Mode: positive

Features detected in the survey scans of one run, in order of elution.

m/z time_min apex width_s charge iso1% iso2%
677.379 10.28 2.5e1 3 1 40 -
569.243 10.28 2.0e1 4 - - -
184.983 10.28 1.5e1 8 - - -
366.150 10.29 2.9e1 8 - - -
705.830 10.29 1.5e1 4 - - -
261.227 10.30 4.1e1 12 - - -
111.982 10.30 2.0e1 3 - - -
515.331 10.30 1.3e1 7 - - -
367.650 10.31 2.3e1 8 - - -
677.367 10.32 2.4e1 6 - - -
182.980 10.33 1.4e1 5 - - -
191.181 10.33 1.3e1 8 - - -
139.993 10.34 2.5e1 11 - - -
341.273 10.34 1.1e1 4 - - -
390.321 10.35 4.5e1 10 - - -
130.969 10.35 3.6e1 15 - - -
186.964 10.35 3.1e1 6 - - -
169.984 10.35 1.4e1 5 - - -
366.144 10.37 2.0e1 4 - - -
115.967 10.38 2.7e1 18 - - -
335.262 10.39 4.4e1 7 - - -
186.959 10.39 3.9e1 9 - - -
154.994 10.39 1.9e1 4 - - -
425.288 10.39 1.4e1 6 - - -
182.975 10.40 1.7e1 6 - - -
569.237 10.40 1.2e1 3 - - -
354.276 10.42 3.4e1 4 - - -
184.995 10.42 1.6e1 3 - - -
117.962 10.43 1.5e1 6 - - -
452.243 10.44 2.1e1 4 1 33 -
111.986 10.44 2.0e1 10 - - -
492.276 10.46 3.0e1 11 - - -
540.316 10.46 2.5e1 6 - - -
617.250 10.46 1.2e1 7 - - -
404.343 10.48 2.3e1 3 - - -
337.244 10.48 1.2e1 4 - - -
184.982 10.49 1.8e1 5 - - -
154.992 10.49 1.7e1 11 - - -
128.953 10.50 3.9e1 16 - - -
169.981 10.51 1.6e1 5 - - -
141.964 10.53 4.3e1 9 - - -
111.983 10.53 2.4e1 6 - - -
241.894 10.53 2.0e1 5 - - -
497.319 10.54 3.7e1 4 - - -
477.286 10.54 2.3e1 4 - - -
367.148 10.54 4.4e1 12 2 36 -
515.329 10.54 3.0e1 4 - - -
733.292 10.54 2.1e1 5 - - -
368.142 10.55 2.7e1 4 - - -
571.243 10.55 1.7e1 6 - - -
595.287 10.56 3.3e1 6 - - -
309.212 10.56 1.9e1 3 - - -
569.233 10.56 1.4e1 5 - - -
704.835 10.56 1.3e1 5 - - -
261.225 10.57 4.9e1 7 1 25 -
617.256 10.58 2.5e1 4 - - -
113.013 10.58 1.4e1 4 - - -
452.242 10.58 1.3e1 4 - - -
468.311 10.60 1.6e1 5 - - -
577.289 10.60 1.6e1 7 - - -
702.364 10.60 1.2e1 5 - - -
182.982 10.60 1.2e1 3 - - -
731.283 10.64 3.2e1 7 - - -
705.332 10.64 1.3e1 7 - - -
112.963 10.64 1.1e1 7 - - -
261.221 10.65 3.6e1 4 - - -
112.517 10.65 1.3e1 15 - - -
165.988 10.65 1.1e1 5 - - -
130.969 10.65 3.8e1 8 - - -
366.147 10.65 1.9e1 9 - - -
367.143 10.66 3.3e1 7 - - -
497.312 10.66 2.2e1 5 - - -
143.965 10.67 1.7e1 6 - - -
286.128 10.67 1.3e1 5 - - -
412.208 10.68 1.5e1 3 - - -
159.968 10.68 1.1e1 6 - - -
492.275 10.69 3.6e1 12 - - -
617.266 10.69 2.3e1 5 - - -
111.985 10.69 1.8e1 4 - - -
286.627 10.70 1.3e1 4 - - -
275.206 10.70 1.3e1 3 - - -
115.967 10.72 2.6e1 14 - - -
111.521 10.74 2.6e1 30 - - -
113.015 10.74 1.6e1 7 - - -
144.980 10.74 1.1e1 3 - - -
158.007 10.75 1.1e1 7 - - -
141.961 10.76 4.2e1 11 - - -
139.991 10.76 3.5e1 27 - - -
184.989 10.76 2.4e1 5 - - -
111.983 10.76 2.0e1 5 - - -
112.519 10.80 1.8e1 4 - - -
143.962 10.82 2.5e1 9 - - -
617.243 10.83 1.1e1 6 - - -
117.964 10.83 1.1e1 8 - - -
186.961 10.84 3.5e1 11 - - -
100.013 10.84 1.1e1 5 - - -
184.987 10.86 3.1e1 6 - - -
141.960 10.87 5.0e1 22 - - -
112.964 10.87 1.4e1 6 - - -
112.519 10.87 1.1e1 5 - - -
128.954 10.87 3.3e1 16 - - -
130.968 10.88 2.9e1 7 - - -
182.975 10.89 2.2e1 4 - - -
518.335 10.90 2.1e1 3 - - -
101.075 10.90 1.1e1 8 - - -
139.989 10.92 3.2e1 4 - - -
111.978 10.92 1.3e1 4 - - -
143.959 10.93 2.4e1 20 - - -
140.997 10.93 1.6e1 14 - - -
595.283 10.94 1.5e1 4 - - -
100.015 10.96 1.4e1 4 - - -
595.297 10.96 1.3e1 6 - - -
577.280 10.98 3.1e1 3 1 42 -
130.968 10.98 3.3e1 36 - - -
145.934 10.98 1.3e1 6 - - -
169.982 10.99 1.2e1 10 - - -
112.959 11.00 1.1e1 6 - - -
113.016 11.01 1.2e1 7 - - -
159.965 11.01 1.2e1 3 - - -
577.286 11.02 2.8e1 4 - - -
348.142 11.04 1.2e1 8 - - -
141.966 11.04 4.8e1 8 - - -
143.963 11.04 2.4e1 8 - - -
258.888 11.05 1.1e1 7 - - -
115.967 11.06 2.7e1 13 - - -
158.004 11.06 1.7e1 6 - - -
577.278 11.08 2.0e1 3 - - -
487.247 11.10 5.5e1 13 1 29 -
561.184 11.12 1.9e1 7 - - -
1009.497 11.12 1.6e1 3 - - -
558.174 11.13 3.0e1 4 - - -
469.236 11.14 3.1e1 5 - - -
186.961 11.14 3.0e1 8 - - -
158.008 11.15 1.1e1 8 - - -
128.952 11.17 3.5e1 30 - - -
139.992 11.18 4.2e1 16 - - -
182.974 11.18 2.1e1 4 - - -
291.198 11.18 1.9e1 4 - - -
145.954 11.18 1.4e1 4 - - -
494.326 11.19 1.6e1 4 - - -
469.128 11.19 1.5e1 5 - - -
500.284 11.19 1.2e1 4 - - -
337.277 11.20 3.5e1 5 - - -
143.963 11.21 2.3e1 8 - - -
291.203 11.21 1.3e1 4 - - -
412.211 11.22 2.6e1 9 - - -
240.102 11.22 1.6e1 5 - - -
452.240 11.23 3.8e1 6 - - -
542.323 11.23 3.7e1 7 1 41 -
287.632 11.24 1.6e1 4 - - -
140.999 11.25 1.5e1 8 - - -
622.263 11.25 1.4e1 5 - - -
562.277 11.25 1.3e1 3 - - -
139.988 11.26 3.2e1 3 - - -
635.211 11.26 5.0e1 10 - - -
141.963 11.27 4.4e1 15 - - -
633.207 11.28 4.1e1 11 - - -
637.195 11.28 2.4e1 4 - - -
596.297 11.28 1.2e1 5 - - -
561.276 11.29 3.3e1 4 - - -
115.966 11.29 2.3e1 5 - - -
635.198 11.31 3.9e1 6 - - -
337.279 11.31 3.3e1 9 - - -
561.267 11.31 3.1e1 2 - - -
568.234 11.31 1.3e1 4 - - -
632.195 11.32 2.9e1 11 - - -
601.270 11.33 3.4e1 8 - - -
542.326 11.33 3.0e1 5 - - -
335.260 11.33 1.7e1 4 - - -
113.016 11.33 1.5e1 33 - - -
497.318 11.34 3.2e1 10 - - -
154.994 11.34 1.7e1 5 - - -
543.321 11.34 1.5e1 10 - - -
523.288 11.35 5.1e1 8 - - -
261.223 11.35 2.3e1 5 - - -
182.984 11.35 1.7e1 4 - - -
240.097 11.36 1.1e1 6 - - -
482.328 11.37 2.2e1 8 - - -
561.276 11.38 3.4e1 4 - - -
636.201 11.40 1.2e1 4 - - -
111.986 11.40 1.0e1 5 - - -
143.960 11.41 2.9e1 7 - - -
532.355 11.41 1.3e1 4 - - -
139.991 11.42 3.6e1 2 - - -
110.017 11.42 2.6e1 7 - - -
155.001 11.42 1.4e1 5 - - -
413.216 11.42 1.2e1 4 - - -
229.050 11.43 1.9e1 4 - - -
506.256 11.43 1.6e1 7 - - -
261.227 11.44 2.0e1 7 - - -
537.300 11.45 5.2e1 5 - - -
259.211 11.45 3.5e1 4 - - -
500.275 11.45 2.0e1 5 - - -
140.996 11.46 1.6e1 5 - - -
529.253 11.47 5.3e1 4 - - -
337.273 11.47 3.2e1 4 - - -
558.167 11.48 3.4e1 10 - - -
281.092 11.48 1.1e1 5 - - -
412.206 11.48 2.6e1 6 - - -
240.101 11.48 1.3e1 5 - - -
452.239 11.49 5.0e1 9 - - -
560.178 11.49 2.8e1 6 - - -
184.986 11.50 3.3e1 7 - - -
288.628 11.50 1.8e1 5 - - -
112.515 11.50 1.5e1 5 - - -
507.270 11.51 5.3e1 11 - - -
141.967 11.51 4.4e1 4 - - -
104.109 11.51 1.1e1 5 - - -
530.253 11.53 1.8e1 4 - - -
505.257 11.53 3.1e1 6 1 48 -
141.963 11.54 3.2e1 3 - - -
1011.538 11.54 1.2e1 6 - - -
336.267 11.55 4.3e1 4 - - -
538.314 11.56 4.8e1 5 - - -
139.992 11.56 3.9e1 9 - - -
561.188 11.56 2.2e1 4 - - -
186.955 11.56 2.1e1 4 - - -
467.134 11.56 1.3e1 4 - - -
158.005 11.56 1.2e1 7 - - -
488.252 11.57 5.1e1 8 - - -
568.237 11.57 2.5e1 4 - - -
497.315 11.57 2.4e1 4 - - -
508.274 11.57 2.0e1 3 - - -
637.206 11.57 1.5e1 7 - - -
287.636 11.57 1.2e1 3 - - -
532.353 11.58 2.9e1 9 - - -
546.372 11.58 2.1e1 3 - - -
635.202 11.58 2.1e1 8 - - -
528.235 11.58 1.7e1 4 - - -
101.073 11.58 1.5e1 6 - - -
580.283 11.58 2.6e1 6 - - -
130.971 11.58 2.3e1 7 - - -
140.998 11.58 1.5e1 4 - - -
241.890 11.58 1.3e1 9 - - -
111.984 11.59 1.5e1 7 - - -
229.146 11.59 1.1e1 5 - - -
412.215 11.60 1.9e1 5 - - -
533.353 11.60 1.2e1 5 - - -
523.347 11.61 1.9e1 2 - - -
571.238 11.61 1.2e1 3 - - -
635.194 11.62 1.8e1 4 - - -
561.267 11.63 1.5e1 6 - - -
184.990 11.65 2.7e1 6 - - -
130.968 11.65 2.1e1 16 - - -
597.304 11.67 4.7e1 6 - - -
580.295 11.67 3.6e1 7 - - -
633.200 11.67 1.4e1 4 - - -
354.272 11.68 2.8e1 7 - - -
139.989 11.71 4.3e1 17 - - -
337.279 11.73 5.6e1 5 - - -
143.963 11.73 2.9e1 21 - - -
101.071 11.73 1.5e1 4 - - -
128.954 11.74 2.5e1 17 - - -
140.995 11.74 2.0e1 7 - - -
142.987 11.74 1.2e1 5 - - -
184.993 11.78 3.2e1 9 - - -
182.960 11.78 1.4e1 5 - - -
111.521 11.79 3.0e1 63 - - -
141.961 11.80 4.7e1 17 - - -
115.965 11.80 2.5e1 13 - - -
184.983 11.81 2.6e1 5 - - -
145.954 11.82 1.2e1 4 - - -
117.961 11.86 1.3e1 13 - - -
165.990 11.86 1.2e1 5 - - -
128.953 11.87 2.8e1 26 - - -
253.049 11.87 1.4e1 3 - - -
489.263 11.88 5.6e1 6 - - -
523.277 11.88 1.9e1 6 - - -
507.274 11.89 3.2e1 8 - - -
186.956 11.90 2.3e1 6 - - -
563.196 11.90 1.1e1 7 - - -
497.344 11.91 1.4e1 4 - - -
529.259 11.91 2.9e1 5 - - -
130.973 11.92 1.3e1 3 - - -
529.253 11.93 2.5e1 8 - - -
490.262 11.93 1.3e1 5 - - -
101.068 11.93 1.1e1 3 - - -
111.984 11.94 1.0e1 4 - - -
110.019 11.95 3.3e1 113 - - -
336.262 11.98 1.8e1 9 - - -
528.405 11.98 1.1e1 5 - - -
145.955 11.99 1.6e1 8 - - -
489.267 12.00 4.8e1 4 - - -
184.988 12.00 3.2e1 13 - - -
484.380 12.00 1.9e1 3 - - -
101.072 12.00 1.3e1 12 - - -
141.958 12.01 3.3e1 4 - - -
140.998 12.01 2.0e1 21 - - -
156.993 12.01 1.1e1 10 - - -
445.318 12.02 2.9e1 5 - - -
142.989 12.02 1.1e1 3 - - -
143.961 12.03 3.2e1 11 - - -
401.285 12.04 4.3e1 8 1 28 -
357.266 12.04 4.2e1 5 1 22 -
433.231 12.04 1.3e1 4 - - -
424.360 12.04 1.2e1 10 - - -
223.995 12.05 1.1e1 7 - - -
165.988 12.06 1.7e1 5 - - -
379.310 12.08 1.2e1 8 - - -
137.971 12.08 1.5e1 4 - - -
313.236 12.13 1.5e1 6 - - -
357.259 12.13 2.9e1 5 - - -
597.307 12.13 2.1e1 7 - - -
130.971 12.14 1.8e1 10 - - -
100.011 12.14 1.5e1 6 - - -
140.956 12.14 1.2e1 5 - - -
182.966 12.15 1.9e1 4 - - -
619.289 12.15 1.9e1 4 - - -
579.299 12.16 5.5e1 6 - - -
145.959 12.16 1.3e1 10 - - -
436.272 12.16 1.1e1 4 - - -
277.184 12.17 4.2e1 8 - - -
455.292 12.17 2.1e1 4 - - -
518.319 12.17 1.8e1 5 - - -
262.149 12.17 1.3e1 4 - - -
140.998 12.18 2.5e1 11 - - -
371.280 12.18 1.1e1 6 - - -
165.989 12.19 1.2e1 5 - - -
101.074 12.19 1.2e1 6 - - -
112.963 12.20 1.1e1 3 - - -
141.990 12.21 1.3e1 4 - - -
243.886 12.22 1.0e1 3 - - -
361.229 12.23 1.6e1 7 - - -
182.973 12.24 2.9e1 5 - - -
145.954 12.24 1.6e1 13 - - -
141.963 12.25 4.2e1 8 - - -
113.016 12.26 2.7e1 32 - - -
115.966 12.27 2.8e1 9 - - -
580.292 12.27 1.2e1 2 - - -
223.992 12.28 2.0e1 7 - - -
597.305 12.28 1.2e1 3 - - -
142.992 12.30 1.1e1 5 - - -
115.969 12.30 2.3e1 4 - - -
241.885 12.30 2.0e1 8 - - -
130.966 12.30 1.4e1 5 - - -
243.890 12.31 1.3e1 5 - - -
137.964 12.34 1.4e1 4 - - -
101.069 12.34 1.3e1 7 - - -
158.966 12.35 4.6e1 5 - - -
165.984 12.35 1.7e1 4 - - -
145.958 12.35 1.5e1 5 - - -
100.012 12.36 1.2e1 14 - - -
142.989 12.36 1.1e1 3 - - -
115.965 12.37 2.6e1 5 - - -
140.996 12.39 2.1e1 3 - - -
130.970 12.39 1.6e1 3 - - -
113.965 12.40 4.4e1 55 - - -
335.259 12.41 2.4e1 9 - - -
143.964 12.45 3.7e1 8 - - -
182.967 12.46 2.5e1 7 - - -
128.951 12.46 1.7e1 7 - - -
158.003 12.46 1.2e1 3 - - -
141.962 12.46 4.0e1 7 - - -
115.967 12.46 2.8e1 11 - - -
112.518 12.46 2.3e1 22 - - -
142.993 12.46 1.5e1 7 - - -
145.955 12.47 2.1e1 10 - - -
335.265 12.47 1.9e1 4 - - -
143.961 12.48 3.8e1 18 - - -
480.307 12.48 1.5e1 4 - - -
130.969 12.49 1.3e1 5 - - -
101.068 12.51 1.5e1 2 - - -
110.019 12.53 3.5e1 23 - - -
243.886 12.54 2.2e1 7 - - -
117.961 12.55 1.2e1 6 - - -
101.072 12.56 1.2e1 5 - - -
149.024 12.58 3.4e1 8 - - -
301.142 12.60 3.7e1 4 - - -
113.014 12.60 1.9e1 3 - - -
142.992 12.62 1.2e1 3 - - -
130.969 12.63 2.0e1 3 - - -
301.147 12.65 2.5e1 3 - - -
128.955 12.67 1.5e1 7 - - -
142.990 12.69 1.4e1 3 - - -
165.989 12.70 1.8e1 7 - - -
243.890 12.71 1.8e1 4 - - -
111.521 12.73 4.5e1 48 - - -
101.073 12.73 1.4e1 4 - - -
141.960 12.75 4.6e1 11 - - -
158.964 12.75 3.8e1 7 - - -
101.511 12.76 1.1e1 8 - - -
186.970 12.77 3.5e1 6 - - -
117.961 12.77 1.4e1 6 - - -
111.983 12.77 1.4e1 5 - - -
184.989 12.78 4.8e1 34 - - -
110.021 12.78 2.4e1 5 - - -
145.956 12.78 1.7e1 8 - - -
140.998 12.79 3.4e1 32 - - -
241.886 12.81 2.3e1 14 - - -
125.970 12.82 1.2e1 7 - - -
110.019 12.85 3.1e1 36 - - -
335.264 12.86 1.5e1 6 - - -
137.970 12.88 1.4e1 10 - - -
565.207 12.90 1.5e1 2 - - -
115.967 12.91 3.3e1 27 - - -
156.994 12.91 1.1e1 12 - - -
473.255 12.92 1.9e1 7 - - -
145.953 12.92 1.8e1 6 - - -
223.992 12.93 1.8e1 8 - - -
154.993 12.93 1.4e1 5 - - -
